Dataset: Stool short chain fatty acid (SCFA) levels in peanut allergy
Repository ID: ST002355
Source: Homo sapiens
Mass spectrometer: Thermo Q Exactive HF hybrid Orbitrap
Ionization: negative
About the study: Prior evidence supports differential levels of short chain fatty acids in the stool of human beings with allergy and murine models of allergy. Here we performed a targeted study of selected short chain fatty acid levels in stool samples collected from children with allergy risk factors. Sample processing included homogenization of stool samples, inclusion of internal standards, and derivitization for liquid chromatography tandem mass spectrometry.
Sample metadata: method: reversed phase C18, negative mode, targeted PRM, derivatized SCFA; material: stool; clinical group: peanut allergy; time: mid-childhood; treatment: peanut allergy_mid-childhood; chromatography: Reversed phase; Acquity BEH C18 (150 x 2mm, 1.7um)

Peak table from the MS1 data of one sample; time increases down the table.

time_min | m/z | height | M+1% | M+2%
9.51 | 212.9104 | 1.5e4 | - | -
9.51 | 453.0189 | 1.3e4 | - | -
9.51 | 429.0002 | 1.1e4 | - | -
9.52 | 282.1094 | 2.5e4 | - | -
9.52 | 207.0046 | 2.3e4 | - | -
9.52 | 281.0053 | 2.0e4 | - | -
9.52 | 396.8911 | 1.8e4 | - | -
9.52 | 185.0023 | 1.6e4 | - | -
9.52 | 349.0489 | 1.5e4 | - | -
9.53 | 209.0813 | 1.8e4 | - | -
9.53 | 419.0157 | 1.3e4 | - | -
9.53 | 199.0005 | 1.5e4 | - | -
9.53 | 187.8880 | 9.5e3 | - | -
9.53 | 306.9822 | 1.3e4 | - | -
9.53 | 200.9188 | 8.7e3 | - | -
9.54 | 294.9532 | 1.8e4 | - | -
9.54 | 319.0220 | 1.7e4 | - | -
9.54 | 387.0097 | 1.2e4 | - | -
9.54 | 203.0132 | 1.1e4 | - | -
9.54 | 176.8833 | 1.0e4 | - | -
9.54 | 220.9125 | 1.2e4 | - | -
9.54 | 219.9497 | 1.2e4 | - | -
9.55 | 234.7612 | 2.8e4 | - | -
9.55 | 327.9739 | 1.5e4 | - | -
9.55 | 250.8874 | 1.5e4 | - | -
9.55 | 285.0367 | 1.1e4 | - | -
9.55 | 342.0075 | 1.1e4 | - | -
9.55 | 356.8306 | 1.0e4 | - | -
9.55 | 230.9856 | 9.8e3 | - | -
9.55 | 375.8779 | 8.9e3 | - | -
9.55 | 366.9834 | 7.7e3 | - | -
9.55 | 329.2333 | 2.6e4 | - | -
9.55 | 190.9930 | 1.7e4 | - | -
9.55 | 250.1448 | 8.9e3 | - | -
9.56 | 235.8610 | 2.0e4 | - | -
9.56 | 174.9256 | 1.3e4 | - | -
9.56 | 228.9026 | 1.1e4 | - | -
9.56 | 213.1037 | 9.5e3 | - | -
9.56 | 330.8992 | 9.1e3 | - | -
9.56 | 174.9139 | 8.3e3 | - | -
9.56 | 218.8533 | 7.6e3 | - | -
9.56 | 343.0221 | 6.8e3 | - | -
9.56 | 420.8413 | 1.2e4 | - | -
9.56 | 321.0377 | 1.0e4 | - | -
9.56 | 168.9909 | 8.2e3 | - | -
9.56 | 154.9952 | 8.1e3 | - | -
9.56 | 196.9464 | 7.4e3 | - | -
9.57 | 266.1307 | 2.3e4 | - | -
9.57 | 312.1362 | 1.9e4 | - | -
9.57 | 368.8897 | 1.3e4 | - | -
9.57 | 443.8655 | 9.3e3 | - | -
9.57 | 377.0241 | 8.8e3 | - | -
9.57 | 336.1757 | 1.9e4 | - | -
9.57 | 248.9990 | 1.7e4 | - | -
9.57 | 302.9910 | 8.6e3 | - | -
9.57 | 186.9981 | 7.4e3 | - | -
9.57 | 183.0041 | 7.0e3 | - | -
9.57 | 195.0052 | 6.7e3 | - | -
9.58 | 282.9537 | 7.7e3 | - | -
9.58 | 227.1285 | 2.0e4 | - | -
9.58 | 224.9953 | 1.0e4 | - | -
9.58 | 212.9976 | 8.4e3 | - | -
9.58 | 307.8906 | 7.1e3 | - | -
9.58 | 265.0305 | 8.1e3 | - | -
9.58 | 304.9148 | 7.8e3 | - | -
9.58 | 298.8873 | 7.5e3 | - | -
9.58 | 340.2033 | 7.4e3 | - | -
9.59 | 219.8622 | 7.3e3 | - | -
9.59 | 409.0504 | 7.0e3 | - | -
9.59 | 219.0446 | 1.2e4 | - | -
9.60 | 209.9349 | 1.3e4 | - | -
9.60 | 209.9205 | 8.4e3 | - | -
9.60 | 166.9259 | 7.1e3 | - | -
9.60 | 207.8772 | 6.1e3 | - | -
9.60 | 253.8606 | 1.2e4 | - | -
9.61 | 272.8989 | 7.3e3 | - | -
9.61 | 171.9799 | 1.4e4 | - | -
9.62 | 245.0215 | 9.0e3 | - | -
9.62 | 387.0098 | 8.3e3 | - | -
9.62 | 208.0723 | 6.5e3 | - | -
9.62 | 151.0390 | 1.4e4 | - | -
9.62 | 469.2267 | 1.3e4 | - | -
9.62 | 294.9991 | 7.6e3 | - | -
9.62 | 299.0524 | 7.0e3 | - | -
9.63 | 267.9088 | 9.6e3 | - | -
9.63 | 280.0106 | 9.3e3 | - | -
9.63 | 174.9971 | 8.8e3 | - | -
9.63 | 409.0506 | 6.4e3 | - | -
9.64 | 243.9467 | 8.4e3 | - | -
9.64 | 225.9153 | 7.9e3 | - | -
9.64 | 254.9208 | 9.9e3 | - | -
9.64 | 219.8621 | 7.9e3 | - | -
9.64 | 199.0009 | 7.7e3 | - | -
9.64 | 459.0473 | 7.2e3 | - | -
9.64 | 216.9368 | 6.5e3 | - | -
9.64 | 326.0162 | 6.4e3 | - | -
9.64 | 242.1759 | 1.4e4 | - | -
9.64 | 339.9083 | 6.7e3 | - | -
9.64 | 196.9464 | 6.4e3 | - | -
9.65 | 427.0208 | 8.2e3 | - | -
9.65 | 407.0349 | 7.2e3 | - | -
9.65 | 232.9444 | 6.6e3 | - | -
9.65 | 289.0077 | 1.3e4 | - | -
9.65 | 282.9496 | 1.2e4 | - | -
9.65 | 163.9405 | 9.0e3 | - | -
9.65 | 330.8992 | 8.4e3 | - | -
9.65 | 166.9070 | 7.5e3 | - | -
9.65 | 257.0017 | 5.9e3 | - | -
9.66 | 190.9930 | 2.5e4 | - | -
9.66 | 364.8778 | 6.0e3 | - | -
9.66 | 261.0165 | 1.8e4 | - | -
9.66 | 162.9979 | 9.0e3 | - | -
9.66 | 361.0133 | 8.6e3 | - | -
9.66 | 185.0270 | 7.1e3 | - | -
9.66 | 228.9633 | 6.3e3 | - | -
9.67 | 437.2757 | 2.1e4 | - | -
9.67 | 279.9547 | 1.2e4 | - | -
9.67 | 203.8439 | 8.2e3 | - | -
9.67 | 343.0225 | 7.2e3 | - | -
9.67 | 461.0068 | 7.2e3 | - | -
9.67 | 249.9637 | 6.7e3 | - | -
9.67 | 174.9974 | 1.2e4 | - | -
9.67 | 329.2333 | 9.9e3 | - | -
9.67 | 459.0476 | 7.2e3 | - | -
9.68 | 318.0923 | 2.3e4 | - | -
9.68 | 336.1567 | 1.6e4 | - | -
9.68 | 346.9974 | 8.5e3 | - | -
9.68 | 174.9140 | 8.0e3 | - | -
9.68 | 282.9537 | 8.0e3 | - | -
9.68 | 239.0143 | 1.0e4 | - | -
9.68 | 440.1325 | 8.7e3 | - | -
9.68 | 315.0737 | 1.3e4 | - | -
9.68 | 265.8899 | 7.5e3 | - | -
9.68 | 375.0286 | 7.0e3 | - | -
9.68 | 176.9512 | 6.1e3 | - | -
9.69 | 434.9910 | 7.6e3 | - | -
9.69 | 249.0188 | 6.3e3 | - | -
9.69 | 241.8919 | 1.1e4 | - | -
9.69 | 335.0536 | 1.0e4 | - | -
9.69 | 317.8303 | 7.8e3 | - | -
9.70 | 302.9913 | 8.9e3 | - | -
9.70 | 257.0252 | 7.5e3 | - | -
9.70 | 219.8622 | 7.1e3 | - | -
9.70 | 352.9879 | 9.9e3 | - | -
9.70 | 366.9835 | 8.4e3 | - | -
9.70 | 251.0311 | 8.0e3 | - | -
9.70 | 193.9261 | 7.4e3 | - | -
9.71 | 166.9070 | 7.9e3 | - | -
9.71 | 221.8421 | 6.6e3 | - | -
9.71 | 247.0197 | 1.2e4 | - | -
9.71 | 174.9976 | 1.6e4 | - | -
9.71 | 251.8635 | 1.1e4 | - | -
9.71 | 290.9913 | 1.0e4 | - | -
9.71 | 212.9976 | 8.3e3 | - | -
9.71 | 208.9838 | 8.3e3 | - | -
9.71 | 243.9468 | 7.0e3 | - | -
9.71 | 257.0217 | 7.0e3 | - | -
9.72 | 258.9159 | 9.3e3 | - | -
9.72 | 431.2288 | 9.2e3 | - | -
9.72 | 234.1579 | 6.3e3 | - | -
9.72 | 285.0007 | 1.2e4 | - | -
9.72 | 189.9205 | 1.0e4 | - | -
9.72 | 299.0523 | 7.6e3 | - | -
9.72 | 409.0304 | 7.3e3 | - | -
9.72 | 214.9933 | 7.3e3 | - | -
9.73 | 190.9931 | 2.2e4 | - | -
9.73 | 173.0223 | 1.2e4 | - | -
9.73 | 235.0974 | 9.3e3 | - | -
9.73 | 187.0381 | 7.8e3 | - | -
9.73 | 292.2035 | 7.4e3 | - | -
9.73 | 216.9368 | 7.3e3 | - | -
9.73 | 339.9084 | 6.7e3 | - | -
9.73 | 275.0123 | 6.4e3 | - | -
9.73 | 218.8534 | 6.1e3 | - | -
9.74 | 287.0163 | 1.4e4 | - | -
9.74 | 306.9823 | 6.5e3 | - | -
9.74 | 337.0132 | 2.8e4 | - | -
9.74 | 286.9760 | 2.2e4 | - | -
9.74 | 397.0111 | 8.2e3 | - | -
9.74 | 219.0082 | 7.0e3 | - | -
9.74 | 196.9464 | 7.0e3 | - | -
9.74 | 160.8411 | 6.7e3 | - | -
9.75 | 225.9153 | 9.0e3 | - | -
9.75 | 349.0290 | 7.9e3 | - | -
9.75 | 207.9841 | 5.9e3 | - | -
9.75 | 154.9952 | 8.7e3 | - | -
9.75 | 185.0271 | 7.4e3 | - | -
9.75 | 257.0017 | 6.4e3 | - | -
9.76 | 360.1728 | 9.5e3 | - | -
9.76 | 439.0031 | 7.7e3 | - | -
9.76 | 362.9411 | 7.0e3 | - | -
9.77 | 235.8605 | 2.0e4 | - | -
9.77 | 174.9978 | 1.9e4 | - | -
9.77 | 187.0181 | 1.0e4 | - | -
9.77 | 155.8732 | 8.4e3 | - | -
9.77 | 242.9860 | 7.8e3 | - | -
9.77 | 197.0753 | 7.3e3 | - | -
9.77 | 289.0319 | 1.4e4 | - | -
9.77 | 329.0430 | 8.1e3 | - | -
9.78 | 286.9921 | 9.5e3 | - | -
9.78 | 287.9056 | 7.4e3 | - | -
9.78 | 230.9087 | 7.2e3 | - | -
9.78 | 186.9981 | 7.2e3 | - | -
9.78 | 375.0086 | 7.1e3 | - | -
9.78 | 259.8559 | 6.6e3 | - | -
9.79 | 258.9810 | 9.7e3 | - | -
9.79 | 235.0033 | 8.4e3 | - | -
9.79 | 406.0201 | 7.9e3 | - | -
9.79 | 260.0043 | 7.8e3 | - | -
9.79 | 375.2389 | 1.4e4 | - | -
9.79 | 250.1448 | 9.5e3 | - | -
9.79 | 322.8868 | 8.3e3 | - | -
9.79 | 234.9116 | 8.1e3 | - | -
9.79 | 160.8918 | 6.6e3 | - | -
9.79 | 204.9888 | 6.5e3 | - | -
9.80 | 216.9925 | 1.4e4 | - | -
9.80 | 382.9947 | 7.8e3 | - | -
9.80 | 352.9880 | 1.0e4 | - | -
9.80 | 377.0443 | 9.6e3 | - | -
9.80 | 329.2334 | 8.7e3 | - | -
9.80 | 326.0162 | 7.6e3 | - | -
9.80 | 356.0234 | 6.5e3 | - | -
9.81 | 346.9974 | 8.2e3 | - | -
9.81 | 417.0372 | 7.0e3 | - | -
9.81 | 174.9978 | 1.6e4 | - | -
9.81 | 209.9206 | 7.7e3 | - | -
9.81 | 254.9861 | 6.6e3 | - | -
9.81 | 360.9931 | 6.2e3 | - | -
9.82 | 235.8613 | 2.0e4 | - | -
9.82 | 262.8512 | 1.1e4 | - | -
9.82 | 193.9261 | 9.1e3 | - | -
9.82 | 243.9467 | 8.2e3 | - | -
9.82 | 396.9941 | 7.8e3 | - | -
9.82 | 257.0017 | 7.4e3 | - | -
9.82 | 203.8439 | 7.1e3 | - | -
9.82 | 154.9916 | 6.7e3 | - | -
9.82 | 375.0287 | 8.8e3 | - | -
9.82 | 459.0475 | 8.1e3 | - | -
9.82 | 453.0186 | 7.9e3 | - | -
9.82 | 435.0075 | 7.7e3 | - | -
9.82 | 281.0254 | 7.6e3 | - | -
9.82 | 265.0669 | 7.3e3 | - | -
9.83 | 174.9976 | 1.6e4 | - | -
9.83 | 260.9999 | 6.8e3 | - | -
9.83 | 330.8993 | 6.2e3 | - | -
9.84 | 398.9896 | 8.4e3 | - | -
9.84 | 166.9259 | 8.3e3 | - | -
9.84 | 162.9979 | 7.0e3 | - | -
9.84 | 260.0044 | 6.7e3 | - | -
9.84 | 375.8779 | 8.4e3 | - | -
9.85 | 334.0875 | 1.4e4 | - | -
9.85 | 388.0237 | 1.2e4 | - | -
9.85 | 385.0904 | 9.0e3 | - | -
9.85 | 259.8559 | 8.2e3 | - | -
9.85 | 475.0221 | 7.9e3 | - | -
9.85 | 366.9786 | 2.8e4 | - | -
9.85 | 251.0312 | 1.0e4 | - | -
9.85 | 155.8732 | 8.4e3 | - | -
9.85 | 329.0430 | 7.6e3 | - | -
9.85 | 215.1285 | 7.1e3 | - | -
9.86 | 338.0760 | 1.8e4 | - | -
9.86 | 271.0859 | 1.7e4 | - | -
9.86 | 154.9952 | 8.4e3 | - | -
9.86 | 409.0504 | 7.9e3 | - | -
9.86 | 195.0047 | 7.7e3 | - | -
9.86 | 368.9768 | 2.1e4 | - | -
9.86 | 342.0076 | 6.6e3 | - | -
9.86 | 234.9340 | 9.5e3 | - | -
9.86 | 405.0005 | 8.8e3 | - | -
9.86 | 451.0224 | 6.8e3 | - | -
9.87 | 159.9809 | 9.6e3 | - | -
9.87 | 330.8993 | 8.5e3 | - | -
9.87 | 379.0197 | 7.9e3 | - | -
9.87 | 193.9316 | 1.2e4 | - | -
9.87 | 365.0441 | 8.2e3 | - | -
9.87 | 389.0248 | 7.3e3 | - | -
9.88 | 224.9789 | 1.4e4 | - | -
9.88 | 345.0380 | 9.9e3 | - | -
9.88 | 207.0046 | 9.0e3 | - | -
9.88 | 225.9153 | 8.9e3 | - | -
9.88 | 321.0378 | 8.7e3 | - | -
9.88 | 203.8439 | 7.3e3 | - | -
9.88 | 265.0305 | 6.5e3 | - | -
9.89 | 174.9140 | 8.5e3 | - | -
9.89 | 322.8868 | 8.5e3 | - | -
9.89 | 299.0523 | 8.0e3 | - | -
9.89 | 356.0234 | 7.4e3 | - | -
9.89 | 317.8303 | 7.1e3 | - | -
9.89 | 273.0005 | 1.1e4 | - | -
9.89 | 340.2033 | 8.8e3 | - | -
9.89 | 187.0380 | 8.7e3 | - | -
9.89 | 197.0025 | 7.7e3 | - | -
9.90 | 198.9996 | 9.4e3 | - | -
9.90 | 187.9411 | 8.2e3 | - | -
9.90 | 265.0669 | 6.8e3 | - | -
9.90 | 208.9838 | 8.7e3 | - | -
9.91 | 242.9861 | 7.8e3 | - | -
9.91 | 296.9971 | 7.3e3 | - | -
9.91 | 159.9809 | 6.8e3 | - | -
9.91 | 209.9204 | 6.7e3 | - | -
9.91 | 220.9839 | 6.5e3 | - | -
9.91 | 274.0201 | 6.4e3 | - | -
9.91 | 375.0086 | 8.1e3 | - | -
9.92 | 375.2389 | 1.2e4 | - | -
9.92 | 318.9821 | 2.2e4 | - | -
9.92 | 174.9975 | 1.4e4 | - | -
9.92 | 333.0381 | 9.9e3 | - | -
9.92 | 343.8672 | 9.7e3 | - | -
9.92 | 392.9994 | 9.1e3 | - | -
9.92 | 293.0226 | 6.9e3 | - | -
9.92 | 342.0077 | 6.4e3 | - | -
9.92 | 362.9410 | 6.0e3 | - | -
9.93 | 260.0043 | 6.4e3 | - | -
9.93 | 155.8732 | 8.7e3 | - | -
9.93 | 186.9981 | 7.6e3 | - | -
9.93 | 441.0205 | 6.8e3 | - | -
9.93 | 333.9382 | 6.6e3 | - | -
9.94 | 163.9404 | 8.9e3 | - | -
9.94 | 227.0109 | 7.4e3 | - | -
9.94 | 197.0754 | 6.9e3 | - | -
9.94 | 469.0299 | 6.6e3 | - | -
9.94 | 306.9986 | 2.0e4 | - | -
9.94 | 322.9772 | 1.6e4 | - | -
9.94 | 243.9468 | 8.1e3 | - | -
9.95 | 251.0925 | 1.0e4 | - | -
9.95 | 234.9116 | 9.2e3 | - | -
9.95 | 445.0119 | 8.9e3 | - | -
9.95 | 199.0012 | 7.4e3 | - | -
9.95 | 265.0669 | 7.2e3 | - | -
9.95 | 199.8044 | 1.2e4 | - | -
9.95 | 317.8303 | 7.6e3 | - | -
9.95 | 224.9953 | 1.5e4 | - | -
9.95 | 303.2178 | 1.2e4 | - | -
9.95 | 366.9835 | 1.1e4 | - | -
9.95 | 409.0304 | 7.5e3 | - | -
9.95 | 330.8992 | 7.3e3 | - | -
9.95 | 265.0306 | 6.2e3 | - | -
9.96 | 153.8676 | 1.1e4 | - | -
9.96 | 172.8294 | 1.1e4 | - | -
9.96 | 270.9812 | 1.0e4 | - | -
9.96 | 228.9026 | 9.4e3 | - | -
9.96 | 219.8450 | 9.3e3 | - | -
9.96 | 434.9911 | 8.5e3 | - | -
9.96 | 274.0202 | 7.9e3 | - | -
9.96 | 483.0087 | 7.9e3 | - | -
9.96 | 185.0271 | 7.5e3 | - | -
9.96 | 287.9056 | 7.4e3 | - | -
9.96 | 346.9977 | 6.6e3 | - | -
9.97 | 295.0213 | 1.3e4 | - | -
9.97 | 262.9950 | 1.3e4 | - | -
9.97 | 198.9222 | 1.1e4 | - | -
9.97 | 304.9142 | 8.8e3 | - | -
9.97 | 219.8621 | 8.5e3 | - | -
9.97 | 377.0443 | 8.3e3 | - | -
9.97 | 159.9382 | 7.6e3 | - | -
9.97 | 297.0367 | 1.2e4 | - | -
9.97 | 459.0475 | 8.2e3 | - | -
9.97 | 203.8439 | 7.9e3 | - | -
9.97 | 260.0043 | 6.2e3 | - | -
9.98 | 286.9922 | 9.8e3 | - | -
9.98 | 290.9871 | 8.7e3 | - | -
9.98 | 193.9261 | 8.3e3 | - | -
9.98 | 236.9953 | 8.2e3 | - | -
9.98 | 475.0223 | 7.7e3 | - | -
9.98 | 154.9952 | 7.7e3 | - | -
9.98 | 409.0505 | 9.3e3 | - | -
9.99 | 322.9977 | 2.8e4 | - | -
9.99 | 214.9934 | 1.0e4 | - | -
9.99 | 293.0226 | 9.8e3 | - | -
9.99 | 174.9973 | 1.2e4 | - | -
9.99 | 359.0113 | 7.8e3 | - | -
9.99 | 267.9088 | 7.8e3 | - | -
9.99 | 216.9368 | 7.5e3 | - | -
10.00 | 235.8616 | 1.8e4 | - | -
10.00 | 258.9160 | 1.0e4 | - | -
10.00 | 174.9141 | 8.1e3 | - | -
10.00 | 187.0381 | 7.5e3 | - | -
10.00 | 375.0288 | 6.7e3 | - | -
10.00 | 328.9868 | 6.4e3 | - | -
10.00 | 302.9914 | 9.0e3 | - | -
10.00 | 461.0069 | 8.4e3 | - | -
10.00 | 155.8732 | 7.1e3 | - | -
10.00 | 247.9236 | 6.2e3 | - | -
10.00 | 292.2034 | 8.6e3 | - | -
10.00 | 396.9942 | 7.1e3 | - | -
10.00 | 208.9839 | 6.5e3 | - | -
10.01 | 176.9513 | 7.8e3 | - | -
10.01 | 187.0181 | 1.0e4 | - | -
10.01 | 361.0133 | 1.0e4 | - | -
10.01 | 345.0380 | 8.7e3 | - | -
10.01 | 483.0088 | 8.4e3 | - | -
10.01 | 163.9405 | 7.4e3 | - | -
10.01 | 221.9025 | 7.2e3 | - | -
10.02 | 299.0525 | 6.7e3 | - | -
10.03 | 212.9962 | 1.3e4 | - | -
10.03 | 379.0198 | 7.7e3 | - | -
10.03 | 213.1037 | 7.7e3 | - | -
10.03 | 419.0160 | 6.7e3 | - | -
10.03 | 236.9789 | 9.3e3 | - | -
10.03 | 414.1171 | 2.0e4 | - | -
